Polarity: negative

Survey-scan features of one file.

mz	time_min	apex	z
134.865	1.10	1.6e1	-
463.023	1.10	1.2e1	-
399.933	1.11	1.0e1	-
602.136	1.12	1.0e1	-
152.896	1.13	2.2e1	-
134.868	1.13	1.2e1	-
132.869	1.13	1.2e1	-
566.040	1.14	5.6e1	-
540.046	1.14	1.4e1	-
566.049	1.16	5.0e1	-
337.066	1.17	1.4e1	-
333.060	1.17	1.2e1	-
137.008	1.20	4.5e1	-
173.005	1.20	1.3e1	-
146.047	1.20	1.1e1	-
160.007	1.22	1.8e1	-
536.034	1.22	6.1e0	-
152.896	1.23	2.8e1	-
399.947	1.23	1.8e1	-
116.927	1.25	1.9e1	-
644.166	1.25	1.2e1	-
479.945	1.26	1.8e1	-
230.952	1.26	9.1e0	-
200.949	1.26	6.1e0	-
666.057	1.27	1.3e1	-
510.907	1.27	1.2e1	-
855.964	1.27	1.0e1	-
314.996	1.27	9.8e0	-
307.076	1.28	3.7e1	-
323.021	1.28	1.5e1	-
160.000	1.28	1.1e1	-
458.961	1.29	2.2e1	-
541.995	1.29	1.1e1	-
559.932	1.29	2.1e1	-
705.910	1.29	8.8e0	-
823.015	1.30	2.8e1	-
767.067	1.30	1.9e1	-
595.901	1.30	1.2e1	-
833.954	1.31	5.4e1	-
643.170	1.31	4.9e1	-
428.943	1.31	1.6e1	-
346.051	1.32	4.4e1	-
297.116	1.32	4.3e1	-
210.083	1.33	2.2e1	-
359.228	1.33	1.5e1	-
195.028	1.34	4.2e1	-
704.048	1.34	3.0e1	-
890.929	1.34	2.8e1	-
734.071	1.34	2.8e1	-
1080.046	1.34	2.3e1	-
891.149	1.35	5.1e1	-
820.147	1.35	2.8e1	-
276.981	1.35	1.8e1	-
183.013	1.35	1.7e1	-
345.912	1.36	4.3e1	-
290.977	1.36	3.2e1	-
195.972	1.36	2.4e1	-
546.866	1.36	1.9e1	-
226.875	1.36	1.4e1	-
1159.071	1.36	1.3e1	-
248.846	1.37	6.0e1	-
740.028	1.37	4.9e1	-
607.894	1.37	4.3e1	-
1116.038	1.37	2.6e1	-
399.986	1.37	1.8e1	-
1155.010	1.38	2.8e1	-
473.926	1.38	8.1e0	-
772.967	1.39	6.3e1	-
428.948	1.39	3.6e1	-
807.905	1.39	2.6e1	-
1139.981	1.39	1.6e1	-
249.840	1.39	1.0e1	-
743.010	1.40	4.6e1	-
1138.004	1.40	3.2e1	-
152.898	1.40	2.3e1	-
145.052	1.40	2.2e1	-
1227.977	1.40	2.0e1	-
1135.004	1.40	2.0e1	-
1114.044	1.40	5.7e1	-
891.161	1.40	5.5e1	1
742.010	1.40	4.9e1	-
1153.017	1.40	4.7e1	-
767.974	1.40	3.4e1	-
867.936	1.41	5.3e1	-
290.985	1.41	5.0e1	-
508.898	1.41	4.5e1	-
240.997	1.41	3.5e1	-
639.098	1.41	3.3e1	-
606.860	1.41	3.1e1	-
276.987	1.41	2.6e1	-
359.224	1.41	2.2e1	-
1102.035	1.41	1.8e1	-
723.030	1.41	1.5e1	-
849.943	1.41	1.2e1	-
1474.071	1.41	1.1e1	-
1100.050	1.42	4.9e1	-
179.994	1.42	4.0e1	-
1425.141	1.42	3.7e1	-
1140.003	1.42	2.5e1	-
1128.005	1.42	2.4e1	-
1407.150	1.42	2.2e1	-
1054.148	1.42	2.0e1	-
1174.987	1.42	1.9e1	-
1137.007	1.42	1.5e1	-
399.995	1.42	1.5e1	-
1796.140	1.42	1.0e1	1
179.881	1.42	9.1e0	-
606.870	1.43	3.3e1	-
774.963	1.43	2.8e1	-
360.145	1.43	1.7e1	-
1405.156	1.43	1.6e1	-
1819.097	1.43	1.5e1	-
455.991	1.44	6.3e1	-
638.093	1.44	4.9e1	-
1029.118	1.44	3.9e1	-
1048.093	1.44	2.9e1	-
359.766	1.44	2.7e1	-
520.072	1.44	2.2e1	-
509.899	1.44	1.5e1	-
868.930	1.45	5.5e1	-
745.057	1.45	3.6e1	-
1058.105	1.45	2.1e1	-
413.948	1.45	1.2e1	-
742.019	1.45	4.6e1	-
689.068	1.45	4.3e1	-
345.905	1.45	4.1e1	-
1080.060	1.45	3.9e1	1
1436.082	1.45	3.4e1	1
818.969	1.45	2.5e1	-
1409.138	1.45	1.4e1	-
1075.077	1.45	1.1e1	-
1693.234	1.46	5.9e1	1
807.930	1.46	1.9e1	-
706.043	1.46	1.5e1	-
344.031	1.47	4.5e1	-
687.081	1.47	3.2e1	-
691.017	1.47	3.1e1	-
338.064	1.47	2.8e1	-
1212.965	1.47	1.6e1	-
1050.068	1.47	1.5e1	-
101.020	1.47	1.2e1	-
1056.132	1.48	6.2e1	1
1384.133	1.48	4.7e1	-
763.066	1.48	2.2e1	-
1743.168	1.48	1.8e1	-
143.043	1.49	6.1e1	-
554.916	1.49	3.9e1	-
1049.097	1.49	1.8e1	-
1426.104	1.49	1.7e1	-
1088.073	1.49	1.5e1	-
996.124	1.49	1.3e1	-
689.059	1.50	4.9e1	-
128.034	1.50	4.3e1	-
179.047	1.50	3.4e1	-
210.084	1.51	4.9e1	-
458.946	1.51	2.9e1	-
840.115	1.51	1.5e1	-
330.978	1.51	1.4e1	-
713.093	1.51	7.1e0	-
388.037	1.52	2.3e1	-
152.894	1.52	2.2e1	-
454.942	1.52	1.1e1	-
662.089	1.52	1.1e1	-
970.167	1.53	2.6e1	-
356.888	1.53	1.5e1	-
1382.144	1.55	2.6e1	-
899.074	1.56	4.4e1	-
606.879	1.56	3.4e1	-
768.972	1.56	1.7e1	-
778.954	1.56	1.7e1	-
1527.013	1.56	1.6e1	-
638.090	1.56	2.8e1	-
346.814	1.56	2.6e1	-
900.100	1.56	1.9e1	-
555.894	1.56	8.1e0	-
345.906	1.57	5.2e1	-
1153.987	1.57	4.2e1	-
399.997	1.57	1.8e1	-
528.971	1.57	1.4e1	-
602.964	1.57	1.4e1	-
693.009	1.57	1.4e1	-
781.970	1.57	1.1e1	-
762.971	1.57	9.1e0	-
428.948	1.58	4.8e1	-
820.154	1.58	3.5e1	-
410.932	1.58	2.5e1	-
1382.168	1.58	2.3e1	-
229.022	1.58	1.0e1	-
773.967	1.59	5.1e1	-
377.988	1.59	1.6e1	-
118.010	1.59	1.1e1	-
508.897	1.60	4.9e1	-
1527.999	1.60	2.3e1	-
688.012	1.60	2.2e1	-
744.008	1.60	2.0e1	-
1461.089	1.60	1.3e1	-
508.906	1.61	4.3e1	-
870.926	1.61	3.9e1	-
164.968	1.61	1.9e1	-
1168.970	1.61	1.7e1	-
429.942	1.61	8.9e0	-
692.007	1.62	6.1e1	-
485.906	1.62	2.0e1	-
745.030	1.62	1.8e1	-
815.010	1.62	1.4e1	-
119.032	1.62	1.2e1	-
858.915	1.62	7.1e0	-
345.912	1.62	4.8e1	-
162.986	1.62	1.9e1	-
163.059	1.62	1.8e1	-
820.952	1.62	1.7e1	-
1529.989	1.63	2.1e1	-
117.016	1.63	1.4e1	-
836.970	1.64	4.1e1	-
760.011	1.64	3.9e1	-
1329.206	1.64	2.3e1	-
552.049	1.64	2.0e1	-
359.226	1.65	3.8e1	-
1098.076	1.65	3.6e1	-
1210.963	1.65	2.8e1	-
876.960	1.65	2.6e1	-
179.883	1.65	1.8e1	-
734.070	1.65	1.5e1	-
782.974	1.65	1.5e1	-
116.926	1.65	1.4e1	-
404.029	1.65	1.0e1	-
475.938	1.66	5.4e1	-
261.011	1.66	3.6e1	-
1078.085	1.66	2.3e1	-
483.912	1.66	2.0e1	-
1194.004	1.66	1.9e1	-
814.030	1.66	1.8e1	-
840.912	1.66	1.7e1	-
721.037	1.66	1.6e1	-
1473.078	1.66	1.3e1	-
605.897	1.66	1.2e1	-
579.013	1.66	9.1e0	-
1128.024	1.67	5.6e1	-
851.913	1.67	4.2e1	-
1127.004	1.67	4.1e1	-
1528.985	1.67	3.9e1	-
1250.192	1.67	3.8e1	-
1488.043	1.67	3.5e1	-
1153.999	1.67	3.4e1	-
1459.098	1.67	3.0e1	-
837.979	1.67	1.7e1	-
134.970	1.67	1.5e1	-
422.031	1.67	1.2e1	-
920.831	1.67	1.0e1	-
869.928	1.67	5.2e1	-
836.961	1.67	3.8e1	-
1208.986	1.67	2.7e1	-
1491.057	1.67	2.6e1	1
1093.104	1.67	2.5e1	-
390.002	1.67	1.9e1	-
338.967	1.67	1.5e1	-
1195.996	1.67	1.4e1	-
476.931	1.67	1.0e1	-
1116.043	1.68	5.9e1	-
852.926	1.68	3.8e1	-
661.060	1.68	3.6e1	-
765.975	1.68	3.4e1	-
639.089	1.68	3.0e1	-
565.051	1.68	2.8e1	-
820.963	1.68	2.3e1	-
1497.035	1.68	2.0e1	-
128.928	1.68	2.0e1	-
101.023	1.68	2.0e1	-
1156.052	1.68	1.9e1	-
359.381	1.68	1.7e1	-
838.940	1.68	1.7e1	-
196.035	1.68	1.2e1	-
1533.031	1.68	9.1e0	-
359.774	1.69	3.5e1	-
320.955	1.69	3.3e1	-
1527.977	1.69	3.2e1	-
1025.154	1.69	3.1e1	-
1226.992	1.69	2.4e1	-
1688.229	1.69	2.2e1	-
340.012	1.69	1.8e1	-
116.929	1.69	1.5e1	-
763.978	1.69	1.1e1	-
779.974	1.69	1.1e1	-
197.977	1.69	1.0e1	-
554.991	1.69	9.1e0	-
1115.034	1.70	4.9e1	-
1137.007	1.70	4.2e1	-
275.989	1.70	2.9e1	-
527.958	1.71	5.0e1	-
145.045	1.71	3.0e1	-
360.146	1.71	2.4e1	-
508.900	1.72	4.3e1	-
1101.060	1.72	3.2e1	-
1329.227	1.72	1.8e1	-
1154.993	1.72	1.6e1	-
782.958	1.72	1.3e1	-
168.891	1.73	2.3e1	-
1512.025	1.73	1.1e1	-
428.949	1.73	4.6e1	-
511.989	1.73	2.5e1	-
388.042	1.74	2.6e1	-
452.942	1.74	1.5e1	-
692.978	1.74	1.4e1	-
128.933	1.74	1.2e1	-
774.977	1.75	2.8e1	-
410.944	1.75	2.7e1	-
529.950	1.75	2.2e1	-
210.896	1.75	1.0e1	-
970.182	1.76	5.0e1	-
345.907	1.76	4.1e1	-
226.879	1.77	2.1e1	-
126.949	1.77	7.1e0	-
137.006	1.78	5.4e1	-
1075.312	1.78	3.4e1	-
152.896	1.78	2.2e1	-
1077.333	1.78	8.1e0	-
1045.307	1.79	3.7e1	-
565.034	1.79	2.6e1	-
422.019	1.80	1.4e1	-
927.282	1.82	3.7e1	-
128.032	1.82	2.2e1	-
259.010	1.82	2.0e1	-
183.009	1.82	1.7e1	-
116.925	1.82	1.6e1	-
102.053	1.82	8.1e0	-
312.100	1.84	3.2e1	-
456.935	1.85	1.9e1	-
168.885	1.85	7.8e0	-
383.103	1.86	2.0e1	-
341.101	1.86	1.7e1	-
1207.358	1.87	4.2e1	-
703.005	1.88	1.7e1	-
308.077	1.88	1.0e1	-
633.119	1.89	4.8e1	-
779.222	1.89	1.4e1	-
635.097	1.89	5.4e1	-
651.093	1.89	3.7e1	-
762.010	1.89	3.4e1	1
482.105	1.89	3.2e1	-
150.038	1.89	1.7e1	-
309.115	1.89	1.4e1	-
318.075	1.90	5.0e1	-
554.064	1.90	2.6e1	-
1341.401	1.90	2.2e1	-
677.057	1.90	9.1e0	-
733.057	1.91	1.3e1	-
362.025	1.91	9.6e0	-
779.197	1.93	3.0e1	-
102.947	1.93	1.1e1	-
520.068	1.94	3.2e1	-
935.257	1.94	1.0e1	-
911.242	1.95	4.1e1	-
1241.351	1.95	1.5e1	-
152.898	1.95	9.9e0	-
183.012	1.96	1.9e1	-
361.030	1.96	1.2e1	-
761.997	1.96	8.1e0	-
103.917	1.96	7.1e0	-
565.039	1.97	2.7e1	-
816.109	1.97	1.8e1	-
685.186	1.97	1.4e1	-
1191.330	1.97	6.1e0	-
698.111	1.98	2.3e1	-
1547.499	1.98	7.1e0	-
777.225	1.99	3.5e1	-
778.218	1.99	9.1e0	-
259.017	1.99	7.1e0	-
422.014	2.00	1.4e1	-
895.274	2.00	1.1e1	-
102.948	2.00	1.2e1	-
161.042	2.00	1.1e1	-
520.076	2.01	5.8e1	-
648.192	2.01	5.3e1	-
701.127	2.02	1.6e1	-
432.061	2.03	1.1e1	-
483.104	2.04	4.3e1	-
114.053	2.04	1.5e1	-
1160.834	2.04	1.3e1	-
162.059	2.05	2.1e1	-
133.047	2.05	1.5e1	-
482.110	2.05	1.5e1	-
138.019	2.05	7.1e0	-
186.026	2.06	1.8e1	-
490.070	2.07	2.0e1	-
183.009	2.07	1.8e1	-
738.103	2.08	7.1e0	-
1079.303	2.09	1.1e1	-
162.896	2.09	1.0e1	-
456.932	2.09	8.1e0	-
173.870	2.09	6.1e0	-
1385.930	2.10	5.1e0	-
698.092	2.11	2.9e1	-
743.134	2.11	1.4e1	-
1232.860	2.11	1.3e1	-
272.097	2.11	9.1e0	-
548.065	2.11	7.1e0	-
661.685	2.12	1.2e1	-
661.174	2.13	2.8e1	-
392.009	2.14	3.6e1	-
183.014	2.16	2.0e1	-
